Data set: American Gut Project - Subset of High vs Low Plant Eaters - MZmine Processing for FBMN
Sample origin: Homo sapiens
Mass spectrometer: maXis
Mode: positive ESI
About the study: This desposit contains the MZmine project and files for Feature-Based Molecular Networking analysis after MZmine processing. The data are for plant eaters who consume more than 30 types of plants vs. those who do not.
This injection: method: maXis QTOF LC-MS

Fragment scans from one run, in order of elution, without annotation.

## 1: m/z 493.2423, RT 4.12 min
105.0686 <11>  121.1024 <11>  171.1385 <12>  173.1354 <14>  175.1502 <11>  202.2156 <11>  230.2099 <11>  235.1955 <8>  375.2078 <8>  395.2317 <11>  433.2159 <12>  491.2160 <11>  491.2892 <10>  493.2441 <100>

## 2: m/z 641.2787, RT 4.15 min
117.0704 <7>  129.0698 <9>  131.0820 <7>  143.0870 <10>  157.1012 <12>  171.1185 <6>  199.1475 <28>  257.1889 <6>  323.2547 <11>  343.1338 <14>  579.2823 <10>  581.2621 <8>  639.2975 <96>  641.2778 <100>

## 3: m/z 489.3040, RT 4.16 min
93.0702 <6>  105.0676 <6>  119.0852 <7>  133.1017 <13>  145.0999 <6>  159.1168 <6>  175.1476 <9>  187.1506 <9>  235.1666 <6>  247.1738 <11>  331.1718 <7>  445.2751 <12>  487.3220 <100>  489.3021 <98>

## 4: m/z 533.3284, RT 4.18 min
98.9836 <14>  105.0690 <3>  116.9930 <2>  131.0842 <2>  133.0863 <4>  135.1199 <2>  147.1134 <2>  175.1460 <6>  231.1710 <4>  235.1665 <3>  293.2120 <2>  530.2969 <2>  531.3535 <7>  533.3289 <100>

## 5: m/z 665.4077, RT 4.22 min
121.1022 <3>  133.0849 <4>  143.0303 <2>  187.1680 <3>  269.2133 <3>  357.1488 <8>  391.1566 <3>  569.4017 <3>  571.3411 <3>  661.4048 <3>  662.4154 <12>  663.3620 <3>  663.4192 <10>  665.4089 <100>

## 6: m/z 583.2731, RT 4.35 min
105.0727 <5>  131.0847 <5>  133.0827 <4>  145.1017 <6>  159.1175 <5>  171.1377 <29>  201.1639 <9>  341.2068 <7>  401.2286 <6>  403.2084 <7>  521.2769 <9>  523.2534 <12>  581.2939 <100>  583.2711 <97>

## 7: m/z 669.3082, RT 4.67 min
89.0587 <6>  95.0840 <5>  145.1029 <6>  199.1717 <6>  227.1762 <9>  287.1977 <5>  357.1460 <5>  427.2479 <6>  429.2251 <6>  607.3046 <5>  609.2923 <6>  666.3116 <4>  667.3286 <63>  669.3106 <100>

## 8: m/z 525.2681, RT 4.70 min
95.0852 <2>  119.0840 <3>  121.1018 <2>  133.0981 <3>  147.1177 <2>  199.1687 <7>  203.1774 <3>  345.2056 <2>  405.2234 <5>  463.2661 <2>  465.2478 <15>  466.2494 <5>  523.2878 <20>  525.2673 <100>

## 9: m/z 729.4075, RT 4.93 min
297.2414 <7>  649.4495 <100>  650.4540 <34>  651.4588 <8>  727.3566 <5>

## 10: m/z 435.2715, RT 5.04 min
98.9831 <20>  182.0556 <15>  195.0598 <7>  199.1689 <13>  255.2150 <5>  266.1468 <6>  317.2489 <9>  319.1854 <8>  335.1861 <7>  347.1821 <100>  348.1905 <8>  417.2611 <14>  418.2691 <5>  435.2718 <24>

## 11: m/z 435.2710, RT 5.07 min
85.1021 <10>  98.9851 <22>  182.0542 <54>  195.0614 <35>  199.1681 <100>  266.1457 <15>  295.1526 <35>  307.1473 <22>  319.1913 <10>  333.2302 <10>  347.1830 <27>  417.2603 <19>  418.2672 <11>  435.2714 <45>

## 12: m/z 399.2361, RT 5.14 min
79.0525 <10>  83.0860 <19>  105.0712 <13>  117.0706 <11>  133.0996 <19>  135.1147 <18>  147.0777 <11>  147.1139 <10>  149.1290 <11>  177.1242 <12>  277.2233 <10>  359.3013 <13>  397.2542 <45>  399.2390 <100>
